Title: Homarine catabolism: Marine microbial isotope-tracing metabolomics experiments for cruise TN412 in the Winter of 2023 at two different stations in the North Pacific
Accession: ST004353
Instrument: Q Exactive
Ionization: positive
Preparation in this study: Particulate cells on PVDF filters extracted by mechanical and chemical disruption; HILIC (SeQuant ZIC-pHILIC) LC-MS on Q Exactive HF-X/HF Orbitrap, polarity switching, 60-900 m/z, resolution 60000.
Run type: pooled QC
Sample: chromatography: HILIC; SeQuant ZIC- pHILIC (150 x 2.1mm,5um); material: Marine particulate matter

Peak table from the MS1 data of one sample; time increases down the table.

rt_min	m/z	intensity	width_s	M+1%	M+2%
8.77	89.060	3.1e4	20	-	-
8.77	170.129	2.6e4	11	-	-
8.78	67.042	2.7e4	63	-	-
8.80	60.045	7.0e4	42	-	-
8.80	310.311	2.8e4	32	-	-
8.81	112.051	2.3e5	15	-	-
8.81	156.991	4.0e4	22	-	-
8.81	103.095	2.9e4	14	-	-
8.81	111.044	2.5e4	10	-	-
8.83	244.093	9.6e4	14	-	-
8.84	207.018	5.2e4	60	-	-
8.84	279.159	4.6e4	107	-	-
8.84	266.075	4.5e4	12	-	-
8.86	282.049	4.9e4	10	-	-
8.86	224.909	2.9e4	30	-	-
8.87	143.082	1.9e5	13	-	-
8.87	193.002	4.7e4	36	-	-
8.87	199.181	2.6e4	6	-	-
8.87	159.085	2.4e4	6	-	-
8.89	185.092	1.1e5	12	-	-
8.89	208.935	3.9e4	23	-	-
8.89	107.071	3.8e4	62	-	-
8.89	164.971	3.7e4	20	-	-
8.89	189.123	3.6e4	34	-	-
8.89	246.891	2.9e4	11	-	-
8.89	117.066	2.8e4	17	-	-
8.90	139.988	7.9e4	18	-	-
8.90	178.986	6.2e4	47	-	-
8.90	186.953	4.3e4	17	-	-
8.90	492.324	3.3e4	25	-	-
8.90	167.154	2.9e4	42	-	-
8.90	115.965	2.5e4	21	-	-
8.92	315.158	5.1e4	32	-	-
8.92	112.420	4.3e4	10	-	-
8.92	109.076	2.9e4	15	-	-
8.92	340.348	2.8e4	8	-	-
8.92	66.035	2.6e4	15	-	-
8.94	174.113	5.3e4	23	-	-
8.94	161.092	4.9e4	18	-	-
8.94	180.118	4.8e4	19	-	-
8.94	202.108	2.6e4	10	-	-
8.94	127.050	2.4e4	7	-	-
8.95	60.065	9.7e4	75	-	-
8.95	168.102	3.6e4	29	-	-
8.95	221.084	3.3e4	11	-	-
8.95	144.066	2.4e4	15	-	-
8.95	95.019	2.3e4	18	-	-
8.97	176.105	9.5e4	16	-	-
8.97	356.192	6.6e4	8	-	-
8.97	73.065	3.5e4	60	-	-
8.97	162.076	3.3e4	10	-	-
8.97	165.991	2.7e4	22	-	-
8.98	209.084	1.8e5	12	-	-
8.98	175.042	8.7e4	14	-	-
8.98	122.097	2.9e4	11	-	-
9.00	81.045	9.8e4	64	-	-
9.00	163.110	3.7e4	13	-	-
9.00	172.110	2.4e4	12	-	-
9.01	191.111	6.3e4	56	-	-
9.01	341.062	5.7e4	7	-	-
9.01	313.143	5.2e4	6	-	-
9.01	222.113	3.5e4	66	-	-
9.01	245.150	3.2e4	23	-	-
9.01	198.112	3.2e4	13	-	-
9.01	69.045	3.1e4	12	-	-
9.01	112.062	3.0e4	21	-	-
9.01	179.121	2.8e4	15	-	-
9.01	218.896	2.5e4	10	-	-
9.03	158.081	1.9e5	18	-	-
9.03	197.115	1.5e5	13	-	-
9.03	180.125	1.5e5	18	-	-
9.03	163.098	1.4e5	16	-	-
9.03	325.088	1.0e5	8	-	-
9.03	84.064	5.8e4	9	-	-
9.03	175.036	5.8e4	12	-	-
9.03	162.900	2.9e4	25	-	-
9.03	89.080	2.7e4	10	-	-
9.04	285.145	2.1e5	15	19	-
9.04	135.030	1.4e5	12	-	-
9.04	255.120	1.3e5	15	-	-
9.04	196.021	5.0e4	12	-	-
9.04	110.035	5.0e4	14	-	-
9.04	385.126	3.5e4	11	-	-
9.04	165.095	2.9e4	17	-	-
9.04	64.017	2.7e4	32	-	-
9.04	107.086	2.5e4	6	-	-
9.06	191.010	7.8e4	12	-	-
9.06	178.118	3.1e4	18	-	-
9.06	123.117	3.0e4	16	-	-
9.06	227.299	2.7e4	33	-	-
9.07	154.057	7.1e4	11	-	-
9.07	206.025	5.4e4	11	-	-
9.07	206.139	3.9e4	19	-	-
9.07	176.111	3.7e4	16	-	-
9.07	179.115	3.6e4	14	-	-
9.07	236.113	3.5e4	24	-	-
9.07	176.875	2.9e4	27	-	-
9.07	319.055	2.5e4	17	-	-
9.09	237.153	2.2e5	14	-	-
9.09	190.051	4.4e4	17	-	-
9.09	355.368	3.7e4	61	-	-
9.09	338.056	3.7e4	42	-	-
9.09	215.065	3.1e4	15	-	-
9.10	113.000	5.9e4	22	-	-
9.10	340.348	3.2e4	24	-	-
9.12	212.033	9.8e4	47	-	-
9.12	60.045	6.4e4	55	-	-
9.12	335.978	2.8e4	6	-	-
9.13	237.146	7.6e4	15	-	-
9.13	122.031	4.2e4	11	-	-
9.13	196.081	2.6e4	5	-	-
9.15	208.118	3.2e4	11	-	-
9.15	250.094	3.2e4	16	-	-
9.15	96.958	3.0e4	27	-	-
9.15	238.156	2.8e4	11	-	-
9.15	266.007	2.6e4	6	-	-
9.16	304.248	2.9e4	9	-	-
9.16	89.080	2.6e4	12	-	-
9.18	228.007	7.0e4	39	-	-
9.18	189.123	6.2e4	11	-	-
9.18	215.088	3.4e4	17	-	-
9.18	122.081	3.3e4	10	-	-
9.18	148.051	2.9e4	7	-	-
9.18	114.055	2.6e4	18	-	-
9.20	167.054	7.6e4	13	-	-
9.20	156.991	3.0e4	6	-	-
9.21	184.920	3.0e4	26	-	-
9.21	250.892	2.9e4	26	-	-
9.23	167.070	4.6e4	14	-	-
9.23	231.123	2.7e4	10	-	-
9.24	173.092	1.9e5	12	-	-
9.24	166.061	1.2e5	13	-	-
9.24	274.274	1.1e5	4	-	-
9.24	228.196	1.1e5	179	-	-
9.24	93.045	6.0e4	12	-	-
9.24	188.054	5.6e4	11	-	-
9.24	183.161	4.5e4	47	-	-
9.24	106.066	3.6e4	20	-	-
9.24	105.045	3.0e4	46	-	-
9.24	129.077	2.8e4	21	-	-
9.24	60.058	2.8e4	12	-	-
9.24	170.129	2.8e4	11	-	-
9.24	239.149	2.7e4	8	-	-
9.24	176.875	2.4e4	17	-	-
9.26	101.071	2.2e5	4	-	-
9.26	73.077	1.7e5	4	-	-
9.26	85.077	1.5e5	4	-	-
9.26	129.102	1.5e5	6	-	-
9.26	103.087	1.3e5	5	-	-
9.26	69.045	1.1e5	4	-	-
9.26	110.072	1.1e5	4	-	-
9.26	109.076	1.1e5	5	-	-
9.26	112.087	1.1e5	11	36	-
9.26	102.128	1.0e5	4	-	-
9.26	121.040	1.0e5	6	-	-
9.26	166.086	9.9e4	12	-	-
9.26	101.108	9.3e4	4	-	-
9.26	125.108	9.1e4	10	-	-
9.26	248.170	8.8e4	7	-	-
9.26	99.092	8.5e4	5	-	-
9.26	113.071	7.7e4	3	-	-
9.26	117.066	6.2e4	7	-	-
9.26	140.082	6.1e4	7	-	-
9.26	122.072	5.5e4	5	-	-
9.26	123.056	4.5e4	16	-	-
9.26	96.056	4.4e4	15	-	-
9.26	167.154	4.0e4	9	-	-
9.26	282.030	3.2e4	29	-	-
9.26	162.076	2.9e4	5	-	-
9.26	113.046	2.9e4	6	-	-
9.26	89.060	2.7e4	10	-	-
9.29	488.178	1.0e5	14	-	-
9.29	272.134	7.3e4	11	-	-
9.29	231.134	2.9e4	7	-	-
9.30	255.108	3.6e4	10	-	-
9.30	326.899	2.5e4	14	-	-
9.33	445.165	1.1e5	74	-	-
9.33	130.086	8.6e4	15	-	-
9.33	80.050	8.2e4	58	-	-
9.33	368.098	4.0e4	24	-	-
9.33	252.025	3.8e4	9	-	-
9.33	101.060	3.3e4	6	-	-
9.33	84.081	3.1e4	16	-	-
9.33	366.373	2.8e4	8	-	-
9.33	122.097	2.6e4	18	-	-
9.35	218.896	3.5e4	20	-	-
9.35	312.025	3.1e4	54	-	-
9.35	171.138	2.9e4	12	-	-
9.35	310.311	2.7e4	32	-	-
9.35	202.922	2.5e4	29	-	-
9.36	148.039	2.7e4	10	-	-
9.36	492.323	2.7e4	11	-	-
9.36	170.027	2.6e4	14	-	-
9.36	108.081	2.4e4	23	-	-
9.38	256.059	4.8e4	61	-	-
9.38	346.054	2.7e4	8	-	-
9.38	245.150	2.5e4	8	-	-
9.40	228.134	9.0e4	11	-	-
9.40	315.301	3.5e4	20	-	-
9.40	248.101	2.5e4	9	-	-
9.40	206.140	2.3e4	7	-	-
9.41	165.152	9.1e4	13	-	-
9.41	368.067	3.7e4	15	-	-
9.41	168.066	3.5e4	13	-	-
9.41	137.984	3.5e4	20	-	-
9.41	119.084	3.2e4	18	-	-
9.41	339.621	2.7e4	6	-	-
9.41	186.113	2.7e4	14	-	-
9.41	155.107	2.4e4	15	-	-
9.43	209.142	1.7e5	11	-	-
9.43	257.153	7.0e4	53	-	-
9.43	166.975	6.1e4	47	-	-
9.43	206.103	3.5e4	13	-	-
9.43	178.903	3.1e4	10	-	-
9.43	162.929	3.0e4	36	-	-
9.43	112.420	2.7e4	9	-	-
9.44	198.124	1.6e5	14	-	-
9.44	213.094	8.9e4	68	-	-
9.44	164.149	4.0e4	13	-	-
9.44	290.035	3.6e4	41	-	-
9.44	208.139	3.6e4	12	-	-
9.44	123.117	2.5e4	8	-	-
9.46	294.952	9.8e4	103	-	-
9.46	236.073	8.3e4	46	-	-
9.46	209.148	5.0e4	11	-	-
9.46	231.123	2.8e4	6	-	-
9.46	232.126	2.5e4	10	-	-
9.47	224.095	5.2e4	18	-	-
9.47	186.953	2.4e4	9	-	-
9.49	154.134	2.9e4	15	-	-
9.49	72.045	2.7e4	18	-	-
9.50	288.203	3.1e4	20	-	-
9.50	220.118	3.0e4	10	-	-
9.50	95.019	2.6e4	32	-	-
9.52	87.092	7.1e4	18	-	-
9.52	261.121	4.7e4	28	-	-
9.52	351.959	4.1e4	9	-	-
9.52	112.420	3.9e4	16	-	-
9.52	174.113	3.9e4	47	-	-
9.52	134.081	3.6e4	29	-	-
9.52	204.160	2.7e4	8	-	-
9.52	234.134	2.6e4	8	-	-
9.53	100.113	1.0e5	82	-	-
9.53	335.986	6.8e4	9	-	-
9.53	92.071	3.5e4	10	-	-
9.53	182.067	3.2e4	17	-	-
9.53	277.096	2.9e4	5	-	-
9.55	158.843	1.1e5	7	-	-
9.55	140.871	1.1e5	8	-	-
9.55	337.983	7.2e4	9	-	-
9.55	240.109	6.6e4	17	-	-
9.55	127.050	4.3e4	12	-	-
9.55	353.957	4.2e4	12	-	-
9.55	382.130	3.2e4	31	-	-
9.55	138.078	3.2e4	12	-	-
9.55	178.986	3.1e4	16	-	-
9.55	63.064	2.6e4	7	-	-
9.55	117.066	2.5e4	7	-	-
9.56	124.898	1.9e5	11	-	-
9.56	142.869	1.0e5	10	-	-
9.56	156.845	6.7e4	8	-	-
9.56	60.057	3.2e4	12	-	-
9.56	151.097	2.6e4	70	-	-
9.56	156.991	2.5e4	14	-	-
9.58	165.095	1.2e5	13	-	-
9.58	162.076	3.6e4	12	-	-
9.59	146.081	1.8e5	13	-	-
9.59	340.348	3.0e4	27	-	-
9.59	189.098	2.9e4	8	-	-
9.59	73.065	2.5e4	14	-	-
9.61	178.107	8.5e4	16	-	-
9.61	84.045	3.3e4	17	-	-
9.61	128.082	2.4e4	7	-	-
9.62	223.064	6.0e4	9	-	-
9.62	160.133	2.6e4	8	-	-
9.64	170.118	9.7e4	12	-	-
9.64	414.120	7.4e4	11	-	-
9.64	343.296	3.9e4	46	-	-
9.64	425.025	2.6e4	5	-	-
9.66	98.985	5.0e4	34	-	-
9.66	315.845	4.0e4	24	-	-
9.66	172.072	3.4e4	8	-	-
9.67	175.058	6.3e4	10	-	-
9.67	610.699	5.2e4	7	-	-
9.67	222.112	3.8e4	35	-	-
9.67	60.058	3.3e4	5	-	-
9.67	436.144	3.3e4	27	-	-
9.67	228.123	2.9e4	11	-	-
9.67	515.745	2.5e4	5	-	-
9.69	158.118	1.7e5	14	-	-
9.69	194.118	1.4e5	80	-	-
9.69	207.069	8.8e4	10	-	-
9.69	442.192	6.2e4	13	-	-
9.69	504.796	5.7e4	19	-	-
9.69	356.067	3.7e4	10	-	-
9.69	145.050	2.9e4	8	-	-
9.70	366.051	1.5e5	14	-	-
9.70	312.888	1.0e5	19	-	-
9.70	189.124	2.5e4	10	-	-
9.70	149.060	2.4e4	7	-	-
9.72	121.081	5.1e4	12	-	-
9.72	414.197	4.1e4	10	-	-
9.72	192.123	4.0e4	13	-	-
9.72	187.144	3.9e4	99	-	-
9.72	207.018	2.9e4	24	-	-
9.73	607.742	1.1e5	17	-	-
9.73	117.068	5.0e4	6	-	-
9.73	314.886	3.5e4	19	-	-
9.73	148.039	2.4e4	4	-	-
9.75	506.794	1.0e5	21	-	-
9.75	81.045	7.3e4	11	-	-
9.75	75.076	3.9e4	9	-	-
9.75	608.701	3.6e4	21	-	-
9.75	164.136	2.6e4	13	-	-
9.76	329.280	3.3e4	27	-	-
9.76	170.027	3.1e4	21	-	-
9.78	121.088	4.6e4	11	-	-
9.78	150.027	3.8e4	44	-	-
9.78	114.055	3.1e4	8	-	-
9.79	121.040	1.0e5	12	-	-
9.79	284.099	8.3e4	14	-	-
9.79	414.162	3.6e4	17	-	-
9.81	603.746	1.1e5	18	-	-
9.81	508.792	1.0e5	19	-	-
9.81	225.079	4.5e4	13	-	-
9.81	308.892	4.3e4	12	-	-
9.81	245.096	4.1e4	114	-	-
9.81	187.108	3.2e4	51	-	-
9.81	407.843	2.9e4	15	-	-
9.81	298.150	2.8e4	8	-	-
9.81	215.102	2.4e4	6	-	-
9.82	116.985	1.4e5	21	-	-
9.82	114.987	1.4e5	19	-	-
9.82	310.890	1.1e5	19	-	-
9.82	510.789	6.0e4	19	-	-
9.82	601.748	5.7e4	18	-	-
9.82	409.841	4.1e4	19	-	-
9.82	229.122	2.5e4	12	-	-
9.84	605.744	1.4e5	17	-	-
9.84	231.123	2.6e4	7	-	-
9.84	236.113	2.5e4	5	-	-
9.86	511.749	4.8e4	10	-	-
9.86	199.038	2.9e4	17	-	-
9.87	612.697	3.6e4	21	-	-
9.89	513.747	5.4e4	23	-	-
9.89	234.134	3.8e4	18	-	-
9.89	156.102	2.5e4	20	-	-
9.90	154.072	1.8e5	12	-	-
9.90	198.089	8.8e4	10	-	-
9.90	179.074	6.2e4	13	-	-
9.90	197.040	3.8e4	26	-	-
9.90	199.169	3.3e4	99	-	-
9.90	509.751	3.2e4	21	-	-
9.90	217.082	2.5e4	15	-	-
9.90	89.060	2.5e4	17	-	-
9.92	416.178	1.9e5	15	20	-
9.92	120.066	5.1e4	25	-	-
9.92	97.017	4.7e4	29	-	-
9.92	109.081	4.4e4	4	-	-
9.92	317.843	3.7e4	23	-	-
9.92	121.940	3.5e4	27	-	-
9.93	144.102	1.9e5	11	-	-
9.93	186.113	5.2e4	16	-	-
9.93	115.095	4.0e4	179	-	-
9.93	105.045	3.5e4	18	-	-
9.93	126.053	3.0e4	16	-	-
9.93	171.138	2.6e4	39	-	-
9.93	123.056	2.4e4	8	-	-
9.95	438.160	1.1e5	17	26	-
9.95	226.107	6.9e4	69	-	-
9.95	112.421	3.7e4	9	-	-
9.95	109.102	3.3e4	73	-	-
9.95	354.994	2.7e4	29	-	-
9.95	516.704	2.4e4	9	-	-
9.97	64.017	5.1e4	22	-	-
9.97	266.007	2.5e4	11	-	-
9.97	261.145	2.4e4	8	-	-
9.98	142.869	1.3e5	25	-	-
9.98	172.133	4.1e4	19	-	-
9.98	60.058	3.7e4	16	-	-
9.98	310.311	2.7e4	17	-	-
9.98	202.932	2.5e4	9	-	-
10.00	124.898	2.0e5	26	-	-
10.00	156.845	5.6e4	13	-	-
10.00	165.924	3.9e4	7	-	-
10.01	126.895	2.0e5	23	-	-
10.01	140.871	1.1e5	25	-	-
10.01	109.081	8.9e4	8	-	-
10.01	158.843	6.7e4	16	-	-
10.01	353.957	4.9e4	13	-	-
10.01	177.058	2.7e4	8	-	-
10.01	142.027	2.4e4	5	-	-
10.03	312.041	1.6e5	30	-	-
10.03	335.985	9.3e4	27	-	-
10.03	337.983	8.9e4	23	-	-
10.03	288.944	8.3e4	29	-	-
10.03	152.074	7.9e4	10	-	-
10.03	160.023	3.5e4	26	-	-
10.03	126.092	3.4e4	36	-	-
10.04	182.094	1.6e5	12	-	-
